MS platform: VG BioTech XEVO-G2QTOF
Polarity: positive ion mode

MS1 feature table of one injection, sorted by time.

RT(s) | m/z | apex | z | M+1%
360 | 454.261 | 1.4e2 | - | -
360 | 451.252 | 5.8e2 | - | -
360 | 483.318 | 3.1e2 | - | -
360 | 691.373 | 2.9e2 | - | -
360 | 805.341 | 2.3e2 | - | -
360 | 457.303 | 2.2e2 | - | -
360 | 708.359 | 2.0e2 | - | -
360 | 458.298 | 1.8e2 | - | -
360 | 767.375 | 1.8e2 | - | -
361 | 707.368 | 5.8e2 | - | -
361 | 583.224 | 4.4e2 | - | -
361 | 237.188 | 2.7e2 | - | -
361 | 673.356 | 2.6e2 | - | -
361 | 467.315 | 1.9e2 | - | -
361 | 625.246 | 1.4e2 | - | -
361 | 537.298 | 1.4e2 | - | -
361 | 784.411 | 1.4e2 | - | -
361 | 219.169 | 2.3e2 | - | -
361 | 437.159 | 2.3e2 | - | -
361 | 543.243 | 1.9e2 | - | -
361 | 514.291 | 1.5e2 | - | -
361 | 577.357 | 1.4e2 | - | -
362 | 303.231 | 7.6e2 | - | -
362 | 587.228 | 5.9e2 | - | -
362 | 443.315 | 4.8e2 | - | -
362 | 285.220 | 3.6e2 | - | -
362 | 431.224 | 3.4e2 | - | -
362 | 489.277 | 2.6e2 | - | -
362 | 419.151 | 2.3e2 | - | -
362 | 606.249 | 2.3e2 | - | -
362 | 426.308 | 2.3e2 | - | -
362 | 253.190 | 1.8e2 | - | -
362 | 547.305 | 1.8e2 | - | -
362 | 184.984 | 1.7e2 | - | -
363 | 501.320 | 4.2e2 | - | -
363 | 521.287 | 3.2e2 | - | -
363 | 231.051 | 2.8e2 | - | -
363 | 546.306 | 2.7e2 | - | -
363 | 734.383 | 1.5e2 | - | -
366 | 533.214 | 4.5e2 | - | -
366 | 288.240 | 2.7e2 | - | -
366 | 153.130 | 1.7e2 | - | -
366 | 95.085 | 1.6e2 | - | -
366 | 765.374 | 1.5e2 | - | -
366 | 543.279 | 2.3e2 | - | -
366 | 569.300 | 1.9e2 | - | -
366 | 497.280 | 1.9e2 | - | -
366 | 173.133 | 1.6e2 | - | -
366 | 163.039 | 1.6e2 | - | -
366 | 207.140 | 1.5e2 | - | -
366 | 618.310 | 1.3e2 | - | -
367 | 205.160 | 3.5e2 | - | -
367 | 553.255 | 2.6e2 | - | -
367 | 504.285 | 2.1e2 | - | -
367 | 102.012 | 1.9e2 | - | -
367 | 590.284 | 1.8e2 | - | -
367 | 163.149 | 1.7e2 | - | -
367 | 304.234 | 1.5e2 | - | -
367 | 270.228 | 5.0e2 | - | -
367 | 265.158 | 3.1e2 | - | -
367 | 189.164 | 2.2e2 | - | -
367 | 523.196 | 2.0e2 | - | -
367 | 425.169 | 1.6e2 | - | -
367 | 572.324 | 1.6e2 | - | -
367 | 609.264 | 5.6e2 | 1 | 51
367 | 588.337 | 3.6e2 | - | -
367 | 701.332 | 3.5e2 | - | -
367 | 323.261 | 1.7e2 | - | -
367 | 639.244 | 1.5e2 | - | -
368 | 305.247 | 5.2e2 | - | -
368 | 701.316 | 4.5e2 | - | -
368 | 145.100 | 3.3e2 | - | -
368 | 588.349 | 3.1e2 | - | -
368 | 112.017 | 3.0e2 | - | -
368 | 525.277 | 2.4e2 | - | -
368 | 175.145 | 2.3e2 | - | -
368 | 405.270 | 2.3e2 | - | -
368 | 187.149 | 2.0e2 | - | -
368 | 425.296 | 2.0e2 | - | -
368 | 525.250 | 1.4e2 | - | -
368 | 553.296 | 5.3e2 | - | -
368 | 535.243 | 4.7e2 | - | -
368 | 539.266 | 2.5e2 | - | -
368 | 267.168 | 2.4e2 | - | -
368 | 149.131 | 2.0e2 | - | -
368 | 541.184 | 2.0e2 | - | -
368 | 139.987 | 1.9e2 | - | -
368 | 1063.447 | 1.8e2 | - | -
368 | 271.231 | 1.5e2 | - | -
368 | 295.225 | 1.3e2 | - | -
368 | 536.299 | 2.7e2 | - | -
368 | 128.949 | 1.6e2 | - | -
368 | 525.228 | 3.5e2 | - | -
368 | 616.377 | 2.8e2 | - | -
368 | 737.356 | 1.3e2 | - | -
369 | 532.329 | 4.3e2 | - | -
369 | 219.175 | 3.5e2 | - | -
369 | 569.294 | 2.2e2 | - | -
369 | 314.142 | 1.8e2 | - | -
369 | 583.336 | 1.6e2 | - | -
